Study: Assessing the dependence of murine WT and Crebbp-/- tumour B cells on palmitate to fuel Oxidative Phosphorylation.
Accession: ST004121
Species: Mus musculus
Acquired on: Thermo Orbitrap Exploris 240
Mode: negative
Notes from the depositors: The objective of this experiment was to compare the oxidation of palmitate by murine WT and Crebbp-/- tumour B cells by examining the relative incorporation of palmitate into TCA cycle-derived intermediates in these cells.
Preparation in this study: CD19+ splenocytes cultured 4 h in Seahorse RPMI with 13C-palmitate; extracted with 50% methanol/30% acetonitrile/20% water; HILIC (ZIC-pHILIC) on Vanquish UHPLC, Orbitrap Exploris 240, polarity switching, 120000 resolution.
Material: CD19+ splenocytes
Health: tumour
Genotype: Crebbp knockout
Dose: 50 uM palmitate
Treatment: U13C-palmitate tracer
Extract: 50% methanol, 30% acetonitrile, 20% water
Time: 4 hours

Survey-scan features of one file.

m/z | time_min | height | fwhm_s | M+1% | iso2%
217.048 | 6.82 | 1.0e7 | 5 | 7 | 36
197.808 | 6.82 | 6.0e6 | 4 | - | -
195.811 | 6.82 | 4.5e6 | 4 | - | -
199.805 | 6.82 | 3.0e6 | 4 | - | -
181.072 | 6.82 | 2.8e6 | 6 | 5 | 1
81.046 | 6.86 | 1.2e6 | 6 | - | -
80.965 | 6.87 | 9.7e5 | 13 | - | -
96.970 | 6.89 | 1.4e6 | 5 | - | -
172.958 | 6.92 | 9.0e5 | 7 | - | -
166.054 | 6.93 | 7.3e6 | 7 | - | -
94.981 | 6.93 | 2.6e6 | 4 | - | -
135.093 | 6.95 | 8.3e5 | 141 | - | -
94.981 | 7.00 | 2.9e6 | 4 | - | -
94.981 | 7.04 | 2.9e6 | 8 | - | -
172.958 | 7.06 | 1.3e6 | 23 | - | -
80.965 | 7.09 | 9.9e5 | 42 | - | -
81.046 | 7.12 | 1.2e6 | 88 | - | -
118.051 | 7.18 | 3.3e6 | 6 | 5 | -
298.114 | 7.18 | 1.2e6 | 9 | 11 | -
292.016 | 7.18 | 9.7e5 | 10 | - | -
94.981 | 7.25 | 2.9e6 | 4 | - | -
170.997 | 7.28 | 8.3e5 | 12 | - | -
124.007 | 7.29 | 2.4e6 | 3 | - | -
94.981 | 7.31 | 3.1e6 | 12 | - | -
297.973 | 7.34 | 1.0e6 | 8 | - | -
124.007 | 7.35 | 1.2e7 | 5 | - | -
335.095 | 7.35 | 1.8e6 | 22 | 10 | 9
163.062 | 7.39 | 1.4e6 | 34 | - | -
124.007 | 7.40 | 2.2e7 | 6 | 0 | 4
130.051 | 7.42 | 1.4e6 | 6 | - | -
175.025 | 7.42 | 9.6e5 | 7 | - | -
249.022 | 7.43 | 3.9e6 | 10 | 5 | 9
499.051 | 7.43 | 1.7e6 | 8 | 10 | 18
624.066 | 7.43 | 9.7e5 | 7 | 14 | 20
124.007 | 7.45 | 2.3e7 | 6 | 0 | 4
94.981 | 7.45 | 2.4e6 | 5 | - | -
271.004 | 7.49 | 1.4e6 | 17 | - | -
175.025 | 7.51 | 1.8e6 | 8 | 8 | -
88.040 | 7.54 | 1.4e6 | 9 | 6 | 4
124.007 | 7.59 | 6.8e6 | 6 | - | -
194.906 | 7.60 | 8.1e5 | 7 | - | -
94.981 | 7.62 | 2.6e6 | 5 | - | -
166.054 | 7.65 | 5.2e6 | 20 | - | -
172.958 | 7.68 | 1.1e6 | 10 | - | -
94.981 | 7.69 | 2.8e6 | 15 | - | -
145.062 | 7.71 | 2.5e6 | 3 | - | -
145.062 | 7.74 | 1.0e7 | 3 | - | -
319.027 | 7.77 | 1.1e6 | 13 | 4 | 8
167.044 | 7.77 | 8.2e5 | 12 | - | -
163.062 | 7.80 | 1.3e6 | 38 | - | -
145.062 | 7.82 | 2.2e7 | 7 | 5 | 1
313.113 | 7.82 | 3.2e6 | 8 | 10 | 1
356.150 | 7.82 | 2.5e6 | 9 | 12 | 5
291.131 | 7.82 | 9.6e5 | 7 | 11 | -
131.046 | 7.83 | 4.7e6 | 4 | - | -
80.965 | 7.83 | 9.8e5 | 18 | - | -
131.046 | 7.88 | 8.6e6 | 3 | 4 | 1
299.097 | 7.88 | 1.3e6 | 7 | 12 | -
131.046 | 7.91 | 8.2e6 | 3 | 5 | 1
342.134 | 7.91 | 8.7e5 | 9 | 12 | -
346.056 | 7.93 | 4.8e6 | 10 | 12 | 1
131.046 | 7.96 | 6.8e6 | 4 | - | -
166.054 | 8.00 | 3.6e6 | 9 | - | -
662.102 | 8.00 | 1.0e6 | 12 | 27 | 7
94.981 | 8.03 | 2.9e6 | 19 | - | -
146.046 | 8.03 | 2.0e6 | 8 | - | -
148.053 | 8.03 | 8.8e5 | 8 | - | -
328.059 | 8.05 | 7.8e5 | 11 | 12 | 6
306.076 | 8.06 | 1.5e7 | 10 | 12 | 5
94.981 | 8.06 | 2.9e6 | 6 | - | -
148.053 | 8.08 | 2.4e6 | 3 | - | -
194.906 | 8.08 | 1.5e6 | 4 | - | -
80.965 | 8.10 | 9.7e5 | 7 | - | -
161.046 | 8.11 | 8.9e5 | 12 | 8 | 20
194.906 | 8.14 | 1.3e6 | 5 | - | -
148.053 | 8.16 | 9.1e6 | 5 | - | -
163.062 | 8.17 | 1.3e6 | 15 | - | -
170.997 | 8.17 | 8.7e5 | 15 | 5 | 5
165.019 | 8.19 | 8.3e5 | 69 | - | -
146.046 | 8.20 | 2.4e7 | 9 | - | -
148.053 | 8.20 | 1.1e7 | 6 | - | -
149.056 | 8.20 | 4.3e6 | 6 | 2 | 25
150.059 | 8.20 | 3.1e6 | 7 | - | -
74.025 | 8.20 | 1.1e6 | 10 | - | -
357.134 | 8.20 | 1.0e6 | 10 | 25 | 4
128.035 | 8.20 | 8.6e5 | 11 | - | -
147.049 | 8.22 | 4.8e6 | 10 | - | -
315.081 | 8.22 | 1.1e6 | 9 | - | -
317.088 | 8.22 | 1.0e6 | 9 | - | -
94.981 | 8.28 | 2.6e6 | 21 | - | -
134.037 | 8.34 | 2.4e6 | 3 | - | -
135.040 | 8.34 | 1.2e6 | 3 | - | -
78.959 | 8.34 | 1.0e6 | 4 | - | -
96.970 | 8.36 | 4.9e6 | 5 | - | -
244.059 | 8.36 | 4.8e6 | 8 | 6 | 2
182.059 | 8.36 | 3.2e6 | 6 | 6 | -
132.030 | 8.37 | 2.1e7 | 7 | - | -
96.970 | 8.37 | 4.8e6 | 8 | - | -
135.040 | 8.37 | 2.5e6 | 3 | 16 | -
163.062 | 8.37 | 1.3e6 | 6 | - | -
133.034 | 8.39 | 3.9e6 | 5 | - | -
135.040 | 8.42 | 3.7e6 | 3 | - | -
134.037 | 8.43 | 7.7e6 | 9 | - | -
174.041 | 8.43 | 9.0e5 | 9 | 10 | 9
133.034 | 8.45 | 5.0e6 | 6 | - | -
163.062 | 8.45 | 1.3e6 | 5 | - | -
136.044 | 8.45 | 1.1e6 | 11 | 3 | -
88.040 | 8.45 | 8.1e5 | 8 | - | -
132.030 | 8.46 | 2.0e7 | 9 | - | -
134.037 | 8.46 | 7.2e6 | 6 | - | -
94.981 | 8.48 | 2.5e6 | 5 | - | -
166.054 | 8.48 | 2.2e6 | 3 | - | -
287.050 | 8.48 | 9.5e5 | 8 | - | -
94.981 | 8.53 | 2.9e6 | 3 | - | -
94.981 | 8.57 | 3.2e6 | 5 | - | -
94.981 | 8.60 | 3.7e6 | 4 | - | -
166.054 | 8.65 | 3.2e6 | 10 | - | -
94.981 | 8.67 | 3.9e6 | 11 | - | -
194.906 | 8.72 | 3.8e6 | 6 | - | -
166.054 | 8.73 | 3.2e6 | 7 | - | -
172.958 | 8.76 | 2.2e6 | 21 | - | -
94.981 | 8.80 | 3.2e6 | 4 | - | -
147.030 | 8.84 | 1.1e6 | 10 | 12 | 23
194.906 | 8.86 | 5.5e6 | 3 | - | -
606.074 | 8.86 | 1.5e6 | 9 | 31 | -
608.081 | 8.86 | 1.1e6 | 9 | 32 | 19
195.906 | 8.86 | 8.7e5 | 3 | - | -
272.883 | 8.86 | 8.6e5 | 3 | - | -
170.997 | 8.92 | 7.7e5 | 19 | - | -
145.014 | 8.94 | 1.9e6 | 4 | - | -
426.022 | 8.97 | 5.5e6 | 15 | 11 | 2
116.929 | 8.98 | 8.9e5 | 4 | - | -
145.014 | 9.00 | 2.9e6 | 6 | 19 | -
147.021 | 9.00 | 1.3e6 | 4 | - | -
101.024 | 9.00 | 1.1e6 | 7 | - | -
140.012 | 9.02 | 5.1e6 | 4 | - | -
194.906 | 9.03 | 4.9e6 | 3 | - | -
94.981 | 9.03 | 2.5e6 | 13 | - | -
272.883 | 9.03 | 8.0e5 | 3 | - | -
195.906 | 9.03 | 7.8e5 | 3 | - | -
281.031 | 9.06 | 4.2e6 | 6 | 5 | 2
303.013 | 9.06 | 9.3e5 | 7 | 4 | -
351.100 | 9.06 | 8.7e5 | 8 | 10 | 4
80.965 | 9.08 | 8.6e5 | 6 | - | -
78.959 | 9.09 | 2.2e6 | 7 | - | -
194.906 | 9.09 | 1.9e6 | 4 | - | -
237.989 | 9.11 | 2.1e6 | 6 | 2 | -
78.959 | 9.12 | 4.0e6 | 3 | - | -
196.895 | 9.14 | 5.2e6 | 4 | - | -
163.062 | 9.14 | 1.2e6 | 9 | - | -
531.919 | 9.14 | 9.5e5 | 6 | - | -
96.970 | 9.15 | 7.2e7 | 4 | - | -
81.046 | 9.17 | 9.7e5 | 137 | - | -
202.079 | 9.18 | 2.0e6 | 6 | 15 | -
94.981 | 9.18 | 1.7e6 | 35 | - | -
80.965 | 9.18 | 9.8e5 | 33 | - | -
96.970 | 9.20 | 8.3e7 | 4 | 0 | 1
194.946 | 9.20 | 4.6e7 | 10 | 0 | 2
176.936 | 9.20 | 3.1e7 | 9 | 0 | 1
292.923 | 9.20 | 1.9e7 | 15 | 1 | 3
78.959 | 9.20 | 1.5e7 | 9 | - | -
390.900 | 9.20 | 5.5e6 | 14 | - | -
488.877 | 9.20 | 2.8e6 | 13 | - | -
414.846 | 9.20 | 1.8e6 | 20 | 6 | 3
158.925 | 9.20 | 1.1e6 | 8 | - | -
96.970 | 9.22 | 7.7e7 | 3 | 0 | -
586.854 | 9.22 | 1.8e6 | 12 | - | -
140.012 | 9.22 | 1.2e6 | 7 | - | -
684.831 | 9.22 | 1.1e6 | 11 | - | -
512.823 | 9.25 | 4.5e6 | 20 | - | -
163.062 | 9.25 | 1.3e6 | 6 | - | -
96.970 | 9.26 | 6.2e7 | 8 | - | -
610.800 | 9.28 | 2.3e6 | 21 | - | -
133.014 | 9.34 | 7.6e6 | 7 | - | -
135.021 | 9.34 | 2.7e6 | 5 | - | -
163.062 | 9.34 | 1.3e6 | 10 | - | -
134.018 | 9.36 | 1.8e6 | 9 | - | -
136.024 | 9.36 | 1.4e6 | 8 | - | -
115.004 | 9.36 | 8.5e5 | 8 | - | -
133.014 | 9.37 | 7.6e6 | 7 | - | -
445.053 | 9.37 | 7.9e5 | 7 | 17 | 7
196.895 | 9.39 | 5.1e6 | 4 | - | -
96.970 | 9.42 | 2.2e7 | 6 | - | -
412.882 | 9.43 | 1.4e6 | 32 | - | -
314.905 | 9.46 | 1.0e6 | 36 | - | -
166.054 | 9.49 | 1.5e6 | 4 | - | -
163.062 | 9.49 | 1.2e6 | 5 | - | -
207.015 | 9.49 | 7.8e5 | 10 | 7 | -
135.030 | 9.51 | 8.4e5 | 15 | - | -
196.895 | 9.53 | 7.3e6 | 4 | - | -
78.959 | 9.53 | 2.6e6 | 7 | - | -
197.895 | 9.53 | 8.9e5 | 4 | - | -
96.970 | 9.56 | 1.4e7 | 13 | - | -
163.062 | 9.57 | 1.2e6 | 10 | - | -
565.048 | 9.59 | 4.1e6 | 8 | 30 | 19
334.880 | 9.63 | 1.2e6 | 49 | - | -
166.054 | 9.68 | 1.7e6 | 9 | - | -
196.895 | 9.71 | 6.4e6 | 4 | - | -
194.946 | 9.73 | 4.7e6 | 15 | - | -
402.995 | 9.74 | 2.4e6 | 10 | 21 | 15
166.054 | 9.74 | 1.6e6 | 9 | - | -
96.970 | 9.76 | 7.9e6 | 5 | - | -
196.895 | 9.77 | 5.2e6 | 3 | - | -
505.988 | 9.79 | 6.8e6 | 15 | 11 | 3
176.936 | 9.79 | 2.2e6 | 6 | - | -
527.958 | 9.79 | 1.3e6 | 19 | 21 | 13
163.062 | 9.79 | 1.2e6 | 19 | - | -
80.965 | 9.82 | 8.9e5 | 19 | - | -
96.970 | 9.87 | 6.4e6 | 4 | - | -
96.970 | 9.90 | 6.7e6 | 8 | - | -
94.981 | 9.90 | 1.7e6 | 17 | - | -
254.913 | 9.91 | 1.5e6 | 48 | - | -
166.054 | 9.93 | 1.7e6 | 7 | - | -
196.895 | 9.94 | 4.9e6 | 4 | - | -
194.906 | 9.94 | 2.7e6 | 7 | - | -
116.929 | 9.94 | 1.2e6 | 4 | - | -
96.960 | 9.99 | 1.9e6 | 5 | - | -
78.959 | 9.99 | 1.1e6 | 17 | - | -
96.970 | 10.01 | 5.8e6 | 7 | - | -
196.895 | 10.01 | 2.9e6 | 5 | - | -
274.872 | 10.01 | 1.0e6 | 8 | - | -
116.929 | 10.05 | 1.1e6 | 4 | - | -
96.970 | 10.07 | 4.6e6 | 4 | - | -
96.960 | 10.08 | 3.6e6 | 10 | - | -
166.054 | 10.12 | 1.7e6 | 10 | - | -
166.054 | 10.16 | 1.8e6 | 4 | - | -
194.906 | 10.21 | 2.7e6 | 5 | - | -
96.970 | 10.22 | 3.9e6 | 6 | - | -
94.981 | 10.24 | 1.7e6 | 29 | - | -
194.946 | 10.24 | 1.2e6 | 5 | - | -
96.970 | 10.26 | 4.2e6 | 20 | - | -
96.960 | 10.27 | 3.1e6 | 6 | - | -
78.959 | 10.29 | 8.3e5 | 40 | - | -
96.960 | 10.33 | 6.5e6 | 4 | - | -
194.906 | 10.33 | 4.0e6 | 6 | - | -
196.895 | 10.33 | 2.7e6 | 5 | - | -
274.872 | 10.33 | 8.7e5 | 6 | - | -
272.883 | 10.33 | 8.5e5 | 6 | - | -
194.927 | 10.37 | 3.2e6 | 5 | - | -
174.937 | 10.37 | 1.2e6 | 9 | - | -
194.937 | 10.37 | 8.9e5 | 12 | - | -
96.960 | 10.38 | 6.8e6 | 7 | - | -
175.016 | 10.43 | 1.3e6 | 6 | - | -
173.009 | 10.44 | 1.8e6 | 8 | - | -
129.019 | 10.44 | 7.9e5 | 8 | - | -
116.929 | 10.56 | 1.6e6 | 4 | - | -
194.906 | 10.63 | 6.0e6 | 4 | - | -
196.895 | 10.63 | 1.3e6 | 10 | - | -
272.883 | 10.63 | 1.1e6 | 4 | - | -
195.906 | 10.63 | 9.8e5 | 4 | - | -
194.906 | 10.75 | 6.5e6 | 4 | - | -
272.883 | 10.75 | 1.4e6 | 4 | - | -
195.906 | 10.75 | 1.1e6 | 4 | 8 | -
166.054 | 10.83 | 1.9e6 | 40 | - | -
94.981 | 10.95 | 1.7e6 | 6 | - | -
116.929 | 10.99 | 2.2e6 | 3 | - | -
193.026 | 11.00 | 1.6e6 | 9 | - | -
191.020 | 11.02 | 2.5e6 | 11 | - | -
192.023 | 11.02 | 7.8e5 | 32 | - | -
166.054 | 11.03 | 1.9e6 | 7 | - | -
193.026 | 11.06 | 1.6e6 | 17 | - | -
94.981 | 11.11 | 1.8e6 | 10 | - | -
166.054 | 11.29 | 2.0e6 | 27 | - | -
96.970 | 11.32 | 1.8e6 | 12 | - | -
94.981 | 11.35 | 1.9e6 | 16 | - | -
194.906 | 11.44 | 5.8e6 | 4 | - | -
272.883 | 11.44 | 1.0e6 | 4 | - | -
195.906 | 11.44 | 9.6e5 | 4 | 9 | -
96.970 | 11.45 | 1.6e6 | 11 | - | -
166.054 | 11.55 | 2.0e6 | 9 | - | -
193.026 | 11.55 | 9.3e5 | 27 | - | -
194.906 | 11.63 | 4.8e6 | 7 | - | -
94.981 | 11.88 | 1.9e6 | 10 | - | -
116.929 | 11.93 | 1.2e6 | 4 | - | -
166.054 | 11.95 | 2.0e6 | 77 | - | -
94.981 | 11.95 | 1.9e6 | 6 | - | -
163.062 | 12.03 | 9.8e5 | 109 | - | -
94.981 | 12.14 | 2.0e6 | 18 | - | -
94.981 | 12.47 | 2.1e6 | 17 | - | -
116.929 | 12.55 | 1.3e6 | 11 | - | -
173.104 | 12.56 | 1.9e6 | 13 | 7 | -
94.981 | 12.61 | 2.1e6 | 7 | - | -
172.958 | 12.64 | 8.2e5 | 50 | - | -
116.929 | 12.89 | 9.2e5 | 25 | - | -
194.906 | 13.12 | 3.7e6 | 5 | - | -
94.981 | 13.24 | 2.0e6 | 8 | - | -
166.054 | 13.42 | 2.0e6 | 53 | - | -
94.981 | 13.47 | 1.9e6 | 15 | - | -
94.981 | 13.54 | 1.8e6 | 9 | - | -
94.981 | 13.78 | 1.9e6 | 5 | 1 | -
94.981 | 13.81 | 1.9e6 | 15 | 1 | -
194.906 | 13.89 | 3.0e6 | 4 | - | -
94.981 | 13.98 | 1.9e6 | 9 | - | -
194.906 | 14.03 | 2.9e6 | 4 | - | -
94.981 | 14.07 | 1.8e6 | 9 | - | -
166.054 | 14.09 | 1.9e6 | 42 | - | -
94.981 | 14.16 | 1.8e6 | 13 | - | -
116.929 | 14.25 | 1.4e6 | 4 | - | -
94.981 | 14.34 | 1.8e6 | 6 | 1 | -
194.906 | 14.40 | 1.6e6 | 6 | - | -
194.906 | 14.60 | 1.6e6 | 4 | - | -
94.981 | 14.63 | 1.8e6 | 13 | - | -
166.054 | 14.76 | 1.6e6 | 11 | - | -
194.906 | 14.86 | 1.2e6 | 4 | - | -
228.932 | 14.87 | 1.8e6 | 5 | - | -
194.906 | 14.92 | 1.6e6 | 4 | - | -
100.986 | 14.94 | 2.6e6 | 5 | - | -
162.960 | 14.94 | 1.9e6 | 6 | - | -
122.968 | 14.94 | 1.5e6 | 5 | - | -
188.939 | 14.95 | 1.3e6 | 6 | - | -
140.978 | 14.95 | 8.3e5 | 4 | - | -
206.950 | 15.03 | 3.1e6 | 4 | - | -
228.932 | 15.04 | 3.5e7 | 4 | - | -
80.965 | 15.04 | 8.7e5 | 30 | - | -
80.012 | 15.06 | 2.2e6 | 6 | - | -
202.953 | 15.08 | 1.4e6 | 5 | - | -
100.986 | 15.09 | 1.6e7 | 7 | - | -
202.079 | 15.09 | 4.2e6 | 6 | - | -
144.975 | 15.09 | 3.0e6 | 7 | - | -
122.968 | 15.11 | 3.2e7 | 7 | - | -
145.984 | 15.12 | 1.1e6 | 6 | - | -
202.953 | 15.14 | 2.7e6 | 4 | - | -
312.914 | 15.15 | 1.5e7 | 12 | - | -
206.950 | 15.15 | 1.1e7 | 7 | 3 | 2
202.079 | 15.15 | 4.9e6 | 10 | 18 | -
144.975 | 15.15 | 4.8e6 | 4 | - | -
559.814 | 15.15 | 4.3e6 | 10 | 7 | -
80.012 | 15.15 | 3.1e6 | 10 | - | -
685.774 | 15.15 | 2.3e6 | 16 | - | -
771.743 | 15.15 | 1.7e6 | 17 | 13 | -
272.922 | 15.15 | 1.7e6 | 13 | - | -
791.738 | 15.15 | 1.2e6 | 16 | - | -
176.976 | 15.15 | 8.5e5 | 15 | - | -
754.082 | 15.15 | 7.7e5 | 21 | - | -
228.932 | 15.17 | 9.5e7 | 13 | 2 | 2
162.960 | 15.17 | 6.4e7 | 14 | 1 | 1
400.868 | 15.17 | 6.4e7 | 11 | 5 | 2
334.896 | 15.17 | 5.9e7 | 12 | 4 | 2
294.904 | 15.17 | 4.6e7 | 12 | 3 | 2
188.939 | 15.17 | 3.2e7 | 12 | 2 | 2
268.924 | 15.17 | 2.3e7 | 12 | 2 | 2
440.860 | 15.17 | 2.2e7 | 10 | 5 | 3
347.886 | 15.17 | 2.2e7 | 10 | 5 | -
100.986 | 15.17 | 2.0e7 | 5 | - | -
367.882 | 15.17 | 2.0e7 | 10 | 6 | -
612.796 | 15.17 | 1.5e7 | 10 | - | -
506.832 | 15.17 | 1.5e7 | 10 | 6 | 3
166.957 | 15.17 | 1.3e7 | 17 | 2 | 2
184.968 | 15.17 | 1.3e7 | 16 | 3 | 2
140.978 | 15.17 | 1.2e7 | 15 | 1 | 2
824.725 | 15.17 | 8.6e6 | 11 | 11 | -
546.825 | 15.17 | 7.4e6 | 10 | 7 | -
718.761 | 15.17 | 4.7e6 | 13 | 9 | -
665.779 | 15.17 | 3.4e6 | 12 | 15 | -
314.900 | 15.17 | 3.2e6 | 10 | 5 | -
484.850 | 15.17 | 2.7e6 | 10 | 8 | 4
632.793 | 15.17 | 2.6e6 | 10 | 9 | -
348.387 | 15.17 | 1.9e6 | 10 | 55 | -
368.384 | 15.17 | 1.9e6 | 10 | 64 | -
96.988 | 15.17 | 1.9e6 | 15 | - | -
453.850 | 15.17 | 1.7e6 | 7 | - | -
480.853 | 15.17 | 9.9e5 | 10 | - | -
590.815 | 15.17 | 9.1e5 | 9 | - | -
242.948 | 15.17 | 8.2e5 | 11 | - | -
844.719 | 15.17 | 7.8e5 | 17 | 32 | -
122.968 | 15.18 | 3.2e7 | 12 | 1 | 1
579.811 | 15.18 | 2.3e6 | 11 | 15 | -
738.756 | 15.18 | 1.6e6 | 19 | - | -
652.789 | 15.18 | 1.0e6 | 11 | 11 | -
683.439 | 15.18 | 1.0e6 | 19 | - | -
378.886 | 15.18 | 1.0e6 | 12 | - | -
601.806 | 15.18 | 9.6e5 | 10 | - | -
204.971 | 15.18 | 9.4e5 | 14 | - | -
802.741 | 15.18 | 9.2e5 | 16 | - | -
144.975 | 15.20 | 4.2e6 | 11 | - | -
401.369 | 15.20 | 1.9e6 | 10 | 7 | -
654.788 | 15.20 | 1.4e6 | 13 | - | -
246.942 | 15.20 | 9.1e5 | 11 | - | -
202.953 | 15.21 | 2.6e6 | 7 | - | -
613.800 | 15.21 | 1.1e6 | 12 | 51 | -
526.829 | 15.21 | 9.2e5 | 10 | - | -
100.986 | 15.24 | 1.8e7 | 5 | 1 | -
163.062 | 15.26 | 1.1e6 | 126 | - | -
80.012 | 15.29 | 2.6e6 | 7 | 5 | -
100.986 | 15.37 | 7.8e6 | 7 | - | -
204.913 | 15.37 | 1.0e6 | 5 | - | -
408.855 | 15.40 | 8.0e5 | 7 | 8 | -
416.842 | 15.41 | 1.5e6 | 6 | 6 | 4
310.878 | 15.43 | 1.2e6 | 7 | 3 | 7
350.870 | 15.43 | 9.4e5 | 7 | - | -
116.960 | 15.44 | 2.2e6 | 5 | - | -
244.906 | 15.44 | 1.6e6 | 10 | 3 | 8
204.913 | 15.46 | 1.9e6 | 8 | 2 | 8
178.934 | 15.46 | 9.5e5 | 13 | - | -
432.816 | 15.46 | 9.1e5 | 6 | 9 | 11
326.852 | 15.48 | 9.4e5 | 9 | 4 | 15
94.981 | 15.49 | 1.6e6 | 22 | - | -
95.986 | 15.51 | 2.9e6 | 6 | - | -
138.942 | 15.51 | 1.9e6 | 7 | - | -
260.880 | 15.51 | 1.4e6 | 13 | 3 | 17
